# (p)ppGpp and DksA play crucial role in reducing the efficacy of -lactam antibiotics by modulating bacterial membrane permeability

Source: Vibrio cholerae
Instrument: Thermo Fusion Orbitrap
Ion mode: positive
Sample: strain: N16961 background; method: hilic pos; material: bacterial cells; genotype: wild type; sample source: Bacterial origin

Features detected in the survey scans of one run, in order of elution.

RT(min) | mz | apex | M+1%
8.80 | 312.7616 | 8.7e3 | -
8.80 | 137.0459 | 7.7e3 | -
8.80 | 127.0503 | 7.0e3 | -
8.80 | 456.6317 | 6.0e3 | -
8.86 | 75.0999 | 8.6e3 | -
8.86 | 494.6056 | 7.0e3 | -
8.89 | 358.7120 | 6.7e3 | -
8.89 | 234.2428 | 6.6e3 | -
8.92 | 195.1228 | 1.2e4 | -
8.92 | 434.7466 | 8.2e3 | -
8.95 | 484.6528 | 9.8e3 | -
8.95 | 235.1904 | 7.8e3 | -
8.95 | 191.1278 | 7.5e3 | -
8.95 | 102.1279 | 7.0e3 | -
9.01 | 360.9782 | 1.2e4 | -
9.01 | 170.1288 | 6.6e3 | -
9.04 | 374.7438 | 7.9e3 | -
9.04 | 309.2466 | 7.4e3 | -
9.04 | 388.3422 | 6.7e3 | -
9.07 | 255.2431 | 9.2e3 | -
9.07 | 398.6440 | 7.4e3 | -
9.07 | 376.7879 | 7.1e3 | -
9.07 | 534.5590 | 6.7e3 | -
9.07 | 558.5852 | 6.4e3 | -
9.07 | 289.7773 | 6.1e3 | -
9.10 | 290.2771 | 8.0e3 | -
9.10 | 482.6554 | 7.5e3 | -
9.10 | 288.2251 | 7.3e3 | -
9.10 | 442.6550 | 6.8e3 | -
9.10 | 221.1537 | 5.9e3 | -
9.13 | 374.6860 | 1.0e4 | -
9.13 | 312.8083 | 7.4e3 | -
9.13 | 331.0450 | 6.4e3 | -
9.13 | 496.6029 | 5.8e3 | -
9.15 | 195.1227 | 1.3e4 | -
9.15 | 362.7145 | 1.3e4 | -
9.15 | 306.2428 | 7.5e3 | -
9.18 | 297.2285 | 8.3e3 | -
9.18 | 472.5765 | 7.9e3 | -
9.18 | 173.0921 | 7.3e3 | -
9.18 | 484.2543 | 6.9e3 | -
9.18 | 532.5618 | 6.3e3 | -
9.18 | 116.1071 | 6.2e3 | -
9.18 | 213.1849 | 5.9e3 | -
9.21 | 372.3190 | 6.8e3 | -
9.21 | 322.7611 | 6.8e3 | -
9.24 | 366.7307 | 9.5e3 | -
9.24 | 191.1040 | 6.5e3 | -
9.27 | 382.6988 | 1.6e4 | -
9.27 | 410.7203 | 9.5e3 | -
9.27 | 95.0605 | 8.4e3 | -
9.30 | 286.7845 | 1.7e4 | -
9.30 | 372.7462 | 1.2e4 | -
9.33 | 572.6771 | 7.8e3 | -
9.33 | 108.0557 | 6.8e3 | -
9.33 | 284.8054 | 6.4e3 | -
9.36 | 195.1228 | 1.3e4 | -
9.36 | 426.6943 | 1.0e4 | -
9.39 | 510.6767 | 7.5e3 | -
9.42 | 73.0762 | 6.0e3 | -
9.45 | 323.2986 | 6.2e3 | -
9.45 | 126.0914 | 6.0e3 | -
9.45 | 452.6077 | 5.8e3 | -
9.48 | 87.0442 | 7.5e3 | -
9.48 | 207.1591 | 6.1e3 | -
9.48 | 141.1135 | 6.1e3 | -
9.48 | 223.0965 | 6.0e3 | -
9.48 | 179.1278 | 5.9e3 | -
9.54 | 274.2459 | 7.4e3 | -
9.54 | 141.0659 | 6.5e3 | -
9.54 | 334.3034 | 6.2e3 | -
9.60 | 115.0503 | 1.0e4 | -
9.60 | 122.0965 | 6.5e3 | -
9.60 | 468.6788 | 6.5e3 | -
9.63 | 360.7170 | 1.2e4 | -
9.63 | 145.1336 | 8.6e3 | -
9.63 | 99.0554 | 8.4e3 | -
9.66 | 570.6796 | 8.1e3 | -
9.69 | 165.0509 | 3.6e4 | 18
9.69 | 284.8054 | 6.0e3 | -
9.75 | 390.7179 | 6.1e3 | -
9.75 | 500.6270 | 5.8e3 | -
9.78 | 252.8627 | 6.3e3 | -
9.78 | 444.4049 | 5.9e3 | -
9.81 | 248.1857 | 7.9e3 | -
9.84 | 306.7744 | 1.9e4 | -
9.84 | 268.8314 | 1.6e4 | -
9.84 | 116.0529 | 9.8e3 | -
9.86 | 175.1329 | 1.6e4 | -
9.86 | 118.0652 | 6.3e3 | -
9.89 | 454.6051 | 7.2e3 | -
9.89 | 390.6599 | 7.1e3 | -
9.89 | 466.1408 | 6.1e3 | -
9.89 | 452.6089 | 5.9e3 | -
9.92 | 195.1228 | 1.4e4 | -
9.95 | 452.3220 | 8.1e3 | -
9.98 | 107.0856 | 7.4e3 | -
9.98 | 434.6498 | 6.0e3 | -
10.01 | 331.0450 | 7.4e3 | -
10.01 | 122.0894 | 5.9e3 | -
10.04 | 390.7179 | 6.2e3 | -
10.07 | 250.8079 | 2.8e4 | -
10.07 | 382.7048 | 6.9e3 | -
10.07 | 537.1657 | 6.8e3 | -
10.10 | 251.9811 | 1.1e4 | -
10.13 | 141.0911 | 8.0e3 | -
10.13 | 171.1016 | 7.0e3 | -
10.16 | 384.6963 | 2.0e4 | -
10.19 | 195.0876 | 5.9e3 | -
10.19 | 363.7098 | 5.8e3 | -
10.22 | 155.1067 | 7.0e3 | -
10.22 | 508.6792 | 6.3e3 | -
10.22 | 394.3469 | 6.1e3 | -
10.25 | 95.0605 | 8.5e3 | -
10.25 | 494.6057 | 7.3e3 | -
10.25 | 179.0638 | 6.8e3 | -
10.28 | 434.6417 | 5.8e3 | -
10.31 | 408.7229 | 1.1e4 | -
10.31 | 226.1591 | 6.6e3 | -
10.31 | 191.1278 | 6.3e3 | -
10.34 | 75.0999 | 6.7e3 | -
10.37 | 306.7399 | 7.0e3 | -
10.37 | 468.6788 | 6.0e3 | -
10.40 | 195.1229 | 1.5e4 | -
10.40 | 424.6968 | 1.1e4 | -
10.40 | 378.6809 | 9.3e3 | -
10.40 | 185.1173 | 7.1e3 | -
10.40 | 558.5853 | 6.5e3 | -
10.43 | 324.7405 | 2.4e4 | -
10.43 | 392.6518 | 9.5e3 | -
10.43 | 460.6264 | 7.5e3 | -
10.43 | 414.6181 | 7.0e3 | -
10.46 | 96.9279 | 2.3e4 | -
10.46 | 380.6725 | 7.3e3 | -
10.46 | 200.1839 | 6.4e3 | -
10.49 | 584.6091 | 6.0e3 | -
10.51 | 350.7642 | 1.4e4 | -
10.51 | 222.1125 | 9.1e3 | -
10.51 | 227.1754 | 7.6e3 | -
10.51 | 215.1642 | 6.2e3 | -
10.54 | 450.6161 | 6.8e3 | -
10.54 | 452.7182 | 6.3e3 | -
10.57 | 199.0012 | 6.5e3 | -
10.60 | 227.2231 | 6.0e3 | -
10.63 | 98.0714 | 1.7e4 | -
10.63 | 388.3422 | 7.1e3 | -
10.63 | 167.0485 | 6.9e3 | -
10.63 | 334.3035 | 6.3e3 | -
10.66 | 86.0966 | 7.8e3 | -
10.66 | 536.6034 | 6.4e3 | -
10.66 | 239.1490 | 5.9e3 | -
10.69 | 314.7876 | 1.4e4 | -
10.69 | 195.1229 | 1.4e4 | -
10.69 | 252.8054 | 1.3e4 | -
10.69 | 382.7048 | 6.8e3 | -
10.69 | 126.0914 | 6.1e3 | -
10.72 | 394.6551 | 6.2e3 | -
10.75 | 176.8941 | 6.6e3 | -
10.78 | 140.1435 | 6.1e3 | -
10.81 | 114.1108 | 7.1e3 | -
10.81 | 234.8399 | 6.3e3 | -
10.81 | 312.8084 | 6.3e3 | -
10.84 | 178.8734 | 7.3e4 | -
10.90 | 232.8418 | 2.0e4 | -
10.90 | 474.6030 | 6.4e3 | -
10.93 | 191.1040 | 6.2e3 | -
10.93 | 390.7179 | 6.1e3 | -
10.93 | 226.1591 | 6.0e3 | -
10.93 | 610.6330 | 6.0e3 | -
10.96 | 257.2476 | 9.2e3 | -
10.96 | 372.3191 | 5.9e3 | -
10.99 | 320.2878 | 8.1e3 | -
10.99 | 289.1412 | 7.6e3 | -
11.02 | 195.1228 | 1.2e4 | -
11.02 | 283.2246 | 7.2e3 | -
11.02 | 137.0652 | 6.1e3 | -
11.02 | 586.6537 | 6.1e3 | -
11.02 | 128.1071 | 5.9e3 | -
11.05 | 171.1016 | 7.1e3 | -
11.05 | 218.0336 | 6.8e3 | -
11.08 | 157.0860 | 6.6e3 | -
11.08 | 215.1254 | 6.2e3 | -
11.08 | 179.1279 | 6.0e3 | -
11.11 | 73.0762 | 7.0e3 | -
11.11 | 218.8600 | 6.7e3 | -
11.11 | 408.7411 | 6.6e3 | -
11.11 | 412.7647 | 6.1e3 | -
11.14 | 444.4049 | 7.4e3 | -
11.17 | 520.6294 | 8.1e3 | -
11.17 | 107.0856 | 6.4e3 | -
11.17 | 126.0914 | 5.9e3 | -
11.20 | 380.7069 | 8.7e3 | -
11.20 | 123.0846 | 6.1e3 | -
11.20 | 132.1496 | 6.0e3 | -
11.23 | 195.1229 | 1.3e4 | -
11.23 | 546.6532 | 8.8e3 | -
11.23 | 97.0762 | 6.9e3 | -
11.23 | 111.0806 | 6.8e3 | -
11.26 | 308.7720 | 1.1e4 | -
11.26 | 138.0550 | 7.0e3 | -
11.26 | 126.0663 | 6.0e3 | -
11.29 | 181.0285 | 6.1e4 | -
11.29 | 146.1652 | 3.9e4 | -
11.29 | 112.1122 | 6.3e3 | -
11.29 | 537.1659 | 6.0e3 | -
11.31 | 306.2640 | 6.7e3 | -
11.31 | 450.6161 | 6.6e3 | -
11.34 | 376.7880 | 7.5e3 | -
11.34 | 141.0053 | 6.3e3 | -
11.34 | 200.1839 | 6.0e3 | -
11.37 | 458.6288 | 1.2e4 | -
11.37 | 180.8716 | 8.7e3 | -
11.37 | 101.0711 | 8.3e3 | -
11.37 | 306.7400 | 6.7e3 | -
11.40 | 141.0911 | 7.1e3 | -
11.40 | 179.0638 | 6.5e3 | -
11.40 | 191.1040 | 6.4e3 | -
11.40 | 238.1650 | 6.1e3 | -
11.40 | 158.9965 | 6.0e3 | -
11.43 | 178.8735 | 7.2e4 | -
11.43 | 170.8593 | 1.0e4 | -
11.43 | 106.0864 | 6.5e3 | -
11.43 | 97.0762 | 6.1e3 | -
11.46 | 276.8316 | 1.1e4 | -
11.46 | 352.7619 | 8.6e3 | -
11.46 | 544.5119 | 6.5e3 | -
11.49 | 277.2653 | 2.4e4 | -
11.49 | 472.5766 | 7.4e3 | -
11.49 | 537.1659 | 6.9e3 | -
11.52 | 126.0914 | 6.2e3 | -
11.61 | 382.7048 | 6.1e3 | -
11.64 | 101.0962 | 8.7e3 | -
11.64 | 287.7799 | 7.7e3 | -
11.67 | 442.6551 | 6.5e3 | -
11.67 | 234.8399 | 6.4e3 | -
11.70 | 450.7206 | 8.5e3 | -
11.70 | 488.5506 | 7.4e3 | -
11.70 | 252.8627 | 7.0e3 | -
11.70 | 315.2531 | 6.4e3 | -
11.70 | 107.0856 | 6.3e3 | -
11.73 | 328.7356 | 8.6e3 | -
11.76 | 414.6181 | 8.5e3 | -
11.76 | 167.0485 | 6.4e3 | -
11.76 | 356.7722 | 6.2e3 | -
11.79 | 199.1329 | 6.1e3 | -
11.82 | 144.1020 | 7.9e3 | -
11.85 | 436.6471 | 8.6e3 | -
11.85 | 596.7033 | 6.4e3 | -
11.85 | 322.7612 | 6.1e3 | -
11.85 | 122.0965 | 6.1e3 | -
11.88 | 191.1278 | 6.4e3 | -
11.94 | 363.7098 | 6.3e3 | -
11.97 | 212.8423 | 7.7e3 | -
11.97 | 390.7179 | 6.3e3 | -
12.00 | 199.0012 | 6.6e3 | -
12.00 | 290.2771 | 6.4e3 | -
12.00 | 428.0369 | 6.0e3 | -
12.02 | 122.0894 | 7.2e3 | -
12.08 | 392.6577 | 9.0e3 | -
12.08 | 173.0921 | 7.4e3 | -
12.08 | 371.1013 | 7.3e3 | -
12.08 | 334.3034 | 6.0e3 | -
12.11 | 309.2273 | 7.2e3 | -
12.17 | 420.6731 | 6.6e3 | -
12.20 | 263.2493 | 8.5e3 | -
12.20 | 474.6031 | 6.2e3 | -
12.20 | 508.6792 | 5.9e3 | -
12.23 | 195.1229 | 1.4e4 | -
12.23 | 584.6091 | 6.3e3 | -
12.23 | 118.0652 | 6.2e3 | -
12.26 | 171.1016 | 6.7e3 | -
12.29 | 306.2429 | 6.7e3 | -
12.32 | 174.1125 | 9.2e3 | -
12.32 | 544.5118 | 7.6e3 | -
12.32 | 218.8660 | 6.6e3 | -
12.32 | 406.7437 | 6.4e3 | -
12.35 | 109.1013 | 6.2e3 | -
12.35 | 133.1336 | 6.0e3 | -
12.38 | 107.0856 | 7.3e3 | -
12.38 | 183.1016 | 6.7e3 | -
12.41 | 560.6299 | 6.3e3 | -
12.44 | 209.1536 | 7.0e3 | -
12.47 | 83.0857 | 8.0e3 | -
12.47 | 588.6512 | 6.4e3 | -
12.50 | 355.0115 | 7.4e3 | -
12.50 | 323.2987 | 6.8e3 | -
12.50 | 372.3190 | 6.8e3 | -
12.53 | 360.7091 | 6.4e3 | -
12.56 | 133.1336 | 6.0e3 | -
12.59 | 177.8787 | 6.3e3 | -
12.62 | 420.6730 | 6.6e3 | -
12.62 | 611.1849 | 6.0e3 | -
12.65 | 195.1227 | 1.3e4 | -
12.71 | 454.6052 | 6.8e3 | -
12.71 | 97.0762 | 6.4e3 | -
12.73 | 195.1228 | 1.4e4 | -
12.73 | 180.9785 | 6.9e3 | -
12.73 | 544.6559 | 6.0e3 | -
12.76 | 324.7115 | 8.3e3 | -
12.76 | 346.7405 | 7.0e3 | -
12.79 | 199.2057 | 1.0e4 | -
12.79 | 207.1744 | 6.9e3 | -
12.79 | 334.3033 | 6.2e3 | -
12.82 | 290.2772 | 6.0e3 | -
12.85 | 158.9220 | 7.7e3 | -
12.85 | 141.1135 | 6.6e3 | -
12.85 | 201.0264 | 6.4e3 | -
12.88 | 326.8514 | 7.0e3 | -
12.91 | 520.6295 | 7.1e3 | -
12.91 | 444.4049 | 7.0e3 | -
12.97 | 312.8083 | 6.2e3 | -
12.97 | 158.0812 | 6.1e3 | -
13.00 | 388.7201 | 7.9e3 | -
13.00 | 421.3222 | 6.6e3 | -
13.00 | 170.1176 | 6.4e3 | -
13.03 | 191.1040 | 6.7e3 | -
13.03 | 79.0544 | 5.9e3 | -
13.06 | 570.6796 | 6.1e3 | -
13.06 | 200.1839 | 6.0e3 | -
13.09 | 195.1228 | 1.2e4 | -
13.09 | 216.2264 | 6.2e3 | -
13.12 | 126.0663 | 6.7e3 | -
13.12 | 132.1496 | 6.5e3 | -
13.21 | 457.2716 | 5.9e3 | -
13.24 | 113.0598 | 9.0e3 | -
13.24 | 212.8423 | 7.2e3 | -
13.24 | 170.1288 | 6.7e3 | -
13.27 | 185.1172 | 7.1e3 | -
13.30 | 203.0811 | 4.1e4 | -
13.30 | 164.1363 | 1.2e4 | -
13.30 | 270.8287 | 1.2e4 | -
13.30 | 99.1170 | 8.3e3 | -
13.33 | 195.1228 | 1.5e4 | -
13.33 | 376.2596 | 6.1e3 | -
13.33 | 200.8939 | 6.0e3 | -
13.33 | 179.0638 | 5.9e3 | -
13.36 | 444.4049 | 7.1e3 | -
13.36 | 124.0758 | 6.5e3 | -
13.39 | 139.0503 | 1.5e4 | -
13.42 | 213.8473 | 8.1e3 | -
13.45 | 332.1623 | 6.6e3 | -
13.45 | 79.9899 | 6.6e3 | -
13.45 | 173.1173 | 5.8e3 | -
13.51 | 127.0867 | 8.4e3 | -
13.54 | 290.2771 | 6.0e3 | -
13.57 | 263.2493 | 9.5e3 | -
13.57 | 114.0551 | 6.3e3 | -
13.57 | 170.8594 | 5.8e3 | -
13.60 | 167.0485 | 6.3e3 | -
13.63 | 137.1074 | 7.6e3 | -
13.66 | 136.1050 | 1.1e4 | -
13.68 | 141.0659 | 9.4e3 | -
13.68 | 562.6272 | 7.0e3 | -
13.68 | 537.1660 | 6.9e3 | -
13.68 | 287.7799 | 6.9e3 | -
13.68 | 269.2476 | 6.7e3 | -
13.68 | 283.2247 | 6.6e3 | -
13.71 | 85.1013 | 2.3e4 | -
13.71 | 520.6293 | 6.1e3 | -
13.74 | 315.2531 | 6.0e3 | -
13.74 | 544.5121 | 5.9e3 | -
13.80 | 118.0864 | 2.9e4 | -
13.83 | 195.1228 | 1.5e4 | -
13.83 | 266.8392 | 9.7e3 | -
13.83 | 266.7531 | 7.1e3 | -
13.83 | 406.7435 | 6.7e3 | -
13.86 | 200.1281 | 8.7e3 | -
13.86 | 312.8083 | 5.9e3 | -
13.92 | 195.1228 | 1.4e4 | -
13.92 | 284.8054 | 7.6e3 | -
13.92 | 394.3469 | 7.1e3 | -
13.92 | 326.8515 | 6.7e3 | -
13.92 | 138.0663 | 6.7e3 | -
13.95 | 176.0932 | 9.3e3 | -
13.95 | 286.8028 | 6.8e3 | -
13.95 | 236.1129 | 5.9e3 | -
14.01 | 297.2400 | 6.5e3 | -
14.04 | 142.0863 | 7.9e3 | -
14.07 | 124.0244 | 8.6e3 | -
14.10 | 118.0945 | 7.8e3 | -
14.10 | 219.1744 | 6.8e3 | -
14.10 | 179.0638 | 6.2e3 | -
14.13 | 229.1435 | 5.9e3 | -
14.16 | 188.1281 | 7.8e3 | -
14.16 | 181.1223 | 6.3e3 | -
14.19 | 376.7880 | 6.9e3 | -
14.19 | 390.6600 | 6.6e3 | -
14.19 | 488.5506 | 6.5e3 | -
14.19 | 97.0761 | 6.2e3 | -
14.19 | 213.1485 | 6.0e3 | -
14.22 | 276.2534 | 1.1e4 | -
14.22 | 176.0933 | 9.1e3 | -
14.22 | 456.6315 | 6.0e3 | -
14.25 | 372.8300 | 7.1e3 | -
14.28 | 334.3034 | 7.3e3 | -
14.28 | 200.8940 | 6.4e3 | -
14.31 | 282.8397 | 6.1e3 | -
14.31 | 173.0921 | 6.1e3 | -
14.34 | 195.1228 | 1.5e4 | -
14.34 | 199.1917 | 1.2e4 | -
